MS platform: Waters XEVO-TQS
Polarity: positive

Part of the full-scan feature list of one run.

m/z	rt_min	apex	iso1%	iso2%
224.862	6.77	3.1e6	-	-
124.950	6.77	2.8e6	-	-
142.999	6.77	2.7e6	-	-
189.659	6.78	3.6e6	-	-
143.191	6.78	2.7e6	-	-
137.559	6.78	2.4e6	-	-
282.979	6.78	2.3e6	-	-
147.608	6.80	3.6e6	-	-
226.590	6.80	3.4e6	-	-
175.898	6.80	3.4e6	-	-
125.078	6.80	3.0e6	-	-
128.022	6.80	3.0e6	-	-
224.094	6.80	3.0e6	-	-
124.822	6.80	2.9e6	-	-
224.926	6.80	2.8e6	-	-
102.996	6.80	2.3e6	-	-
149.336	6.80	2.2e6	-	-
228.958	6.80	2.0e6	-	-
224.158	6.82	3.8e6	-	-
223.774	6.82	3.6e6	-	-
132.759	6.82	3.5e6	-	-
191.707	6.82	3.4e6	-	-
223.646	6.82	3.2e6	-	-
133.079	6.82	3.1e6	-	-
137.879	6.82	3.0e6	-	-
224.798	6.82	3.0e6	-	-
218.397	6.82	2.9e6	-	-
225.182	6.82	2.9e6	-	-
124.694	6.82	2.9e6	-	-
223.902	6.82	2.8e6	-	-
134.743	6.82	2.8e6	-	-
207.069	6.82	2.7e6	-	-
191.451	6.82	2.5e6	-	-
224.542	6.82	2.4e6	-	-
191.515	6.82	2.4e6	-	-
132.951	6.82	2.1e6	-	-
175.322	6.83	3.2e6	-	-
174.234	6.83	2.5e6	-	-
135.063	6.83	2.5e6	-	-
134.679	6.83	2.3e6	-	-
194.716	6.85	3.4e6	-	-
238.687	6.85	3.4e6	-	-
223.966	6.85	3.2e6	-	-
222.366	6.85	3.1e6	-	-
223.582	6.85	2.9e6	-	-
132.823	6.85	2.9e6	-	-
223.518	6.85	2.3e6	-	-
142.807	6.87	3.4e6	-	-
223.710	6.87	3.2e6	-	-
224.606	6.87	3.0e6	-	-
223.454	6.87	2.5e6	-	-
238.559	6.88	3.9e6	-	-
227.230	6.88	3.8e6	-	-
194.780	6.88	3.4e6	-	-
256.737	6.88	2.9e6	-	-
239.007	6.88	2.9e6	-	-
300.836	6.88	2.8e6	-	-
189.787	6.88	2.7e6	-	-
134.807	6.88	2.6e6	-	-
176.026	6.88	2.5e6	-	-
134.487	6.90	3.5e6	-	-
238.943	6.90	2.8e6	-	-
228.894	6.90	2.5e6	-	-
189.403	6.90	2.5e6	-	-
130.006	6.90	2.3e6	-	-
238.815	6.90	2.2e6	-	-
173.466	6.92	3.7e6	-	-
60.433	6.92	3.1e6	-	-
178.010	6.92	2.8e6	-	-
288.931	6.92	2.7e6	-	-
116.885	6.92	2.4e6	-	-
195.228	6.92	2.0e6	-	-
121.238	6.93	3.9e6	-	-
121.686	6.93	3.4e6	-	-
121.878	6.93	2.8e6	-	-
130.134	6.93	2.7e6	-	-
194.652	6.93	2.5e6	-	-
138.007	6.95	3.5e6	-	-
121.558	6.95	2.8e6	-	-
189.723	6.95	2.7e6	-	-
119.510	6.95	2.6e6	-	-
278.370	6.95	2.5e6	-	-
386.603	6.95	2.5e6	-	-
124.950	6.97	2.7e6	-	-
147.736	6.97	2.6e6	-	-
387.307	6.97	2.3e6	-	-
257.057	6.98	3.6e6	-	-
194.908	7.00	3.9e6	-	-
228.510	7.00	2.2e6	-	-
189.467	7.02	3.3e6	-	-
120.406	7.02	2.9e6	-	-
175.386	7.02	2.7e6	-	-
405.420	7.03	3.7e6	-	-
228.958	7.03	3.1e6	-	-
143.063	7.03	2.7e6	-	-
134.871	7.03	2.4e6	-	-
387.179	7.07	3.9e6	-	-
173.274	7.07	3.5e6	-	-
226.526	7.07	3.2e6	-	-
88.915	7.07	2.5e6	-	-
